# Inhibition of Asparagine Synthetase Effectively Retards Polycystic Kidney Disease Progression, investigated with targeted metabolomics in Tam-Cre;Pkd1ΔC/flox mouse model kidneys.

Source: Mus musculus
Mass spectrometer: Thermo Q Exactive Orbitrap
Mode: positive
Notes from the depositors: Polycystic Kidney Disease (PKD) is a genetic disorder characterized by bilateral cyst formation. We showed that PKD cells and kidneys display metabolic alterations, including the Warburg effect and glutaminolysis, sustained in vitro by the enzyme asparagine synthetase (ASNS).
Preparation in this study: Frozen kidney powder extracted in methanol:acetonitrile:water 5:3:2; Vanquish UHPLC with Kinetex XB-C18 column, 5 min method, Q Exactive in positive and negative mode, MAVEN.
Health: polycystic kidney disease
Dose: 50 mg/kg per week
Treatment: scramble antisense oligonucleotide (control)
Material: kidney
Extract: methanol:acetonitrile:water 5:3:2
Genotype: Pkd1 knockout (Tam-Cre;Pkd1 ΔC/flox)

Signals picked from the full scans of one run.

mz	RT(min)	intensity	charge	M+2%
137.082	2.39	1.1e5	-	-
672.457	2.39	1.1e5	-	-
657.113	2.39	9.6e4	-	-
630.083	2.39	9.4e4	-	-
203.085	2.39	9.2e4	-	-
181.108	2.39	8.6e4	-	-
127.106	2.39	8.5e4	-	-
644.424	2.39	7.4e4	-	-
421.234	2.39	1.4e6	1	10
271.154	2.39	2.7e5	-	-
598.411	2.39	1.3e5	-	-
89.059	2.39	1.1e5	-	-
227.128	2.40	7.9e5	-	-
382.295	2.40	6.8e5	1	-
377.209	2.40	6.2e5	1	-
339.253	2.40	2.4e5	-	-
384.311	2.40	1.2e6	1	-
661.411	2.40	1.9e5	2	-
613.086	2.40	1.5e5	3	-
627.762	2.40	1.3e5	3	-
568.387	2.40	1.3e5	-	-
663.889	2.40	1.2e5	-	-
642.438	2.40	1.1e5	-	-
811.669	2.40	8.1e4	-	-
67.042	2.40	7.8e4	-	-
195.993	2.40	5.5e4	-	-
478.322	2.41	1.1e6	-	-
288.199	2.41	3.8e5	-	-
639.398	2.41	2.9e5	2	-
641.875	2.41	1.8e5	2	-
598.745	2.41	1.5e5	-	-
736.485	2.41	1.5e5	-	-
600.063	2.41	1.5e5	3	-
546.375	2.41	1.5e5	2	-
240.166	2.41	1.4e5	-	-
585.388	2.41	1.2e5	3	-
570.712	2.41	1.2e5	3	-
614.738	2.41	1.1e5	-	-
758.570	2.41	7.6e4	-	-
410.732	2.41	7.3e4	-	-
452.277	2.41	7.2e4	-	-
541.696	2.41	6.8e4	-	-
206.167	2.41	6.8e4	-	-
415.261	2.41	6.5e4	-	-
397.724	2.41	6.5e4	-	-
163.991	2.41	6.2e4	-	-
90.067	2.41	5.7e4	-	-
837.620	2.41	5.3e4	-	-
279.159	2.41	9.5e5	1	-
149.023	2.41	2.9e5	-	-
619.862	2.41	2.0e5	2	-
583.735	2.41	1.7e5	3	-
524.361	2.41	1.6e5	2	-
569.060	2.41	1.6e5	3	-
556.371	2.41	9.3e4	-	-
205.086	2.41	8.8e4	-	-
505.390	2.41	8.4e4	-	-
414.358	2.41	7.3e4	-	-
743.542	2.41	6.4e4	-	-
84.510	2.41	5.7e4	-	-
617.385	2.42	3.7e5	2	-
539.709	2.42	7.5e4	-	-
818.606	2.42	6.6e4	-	-
177.164	2.42	4.3e5	-	-
595.372	2.42	3.8e5	2	-
692.458	2.42	2.9e5	1	-
597.849	2.42	2.6e5	2	-
502.348	2.42	1.5e5	2	-
504.826	2.42	1.2e5	-	-
258.243	2.42	1.2e5	-	-
554.385	2.42	9.3e4	3	-
720.590	2.42	5.5e4	-	-
454.374	2.42	5.5e4	-	-
648.432	2.43	4.2e5	1	-
575.836	2.43	2.8e5	2	-
195.174	2.43	2.0e5	-	-
482.813	2.43	1.2e5	-	-
556.037	2.43	9.0e4	-	-
653.387	2.43	8.0e4	-	-
573.358	2.43	3.8e5	2	-
480.336	2.43	1.2e5	2	-
778.536	2.43	8.0e4	1	-
551.345	2.43	3.8e5	2	-
553.823	2.43	2.5e5	2	-
415.303	2.43	1.2e5	1	-
604.406	2.44	7.5e5	1	-
371.277	2.44	3.3e5	1	-
366.321	2.44	3.1e5	1	-
531.810	2.44	1.6e5	2	-
609.361	2.44	1.5e5	-	-
349.295	2.44	1.4e5	-	-
410.348	2.44	1.4e5	-	-
322.295	2.44	1.3e5	-	-
478.293	2.44	1.3e5	-	-
118.528	2.44	1.2e5	-	-
111.522	2.44	1.0e5	-	-
658.474	2.44	9.8e4	-	-
641.411	2.44	9.6e4	-	-
529.332	2.44	9.0e4	-	-
714.214	2.44	7.8e4	-	-
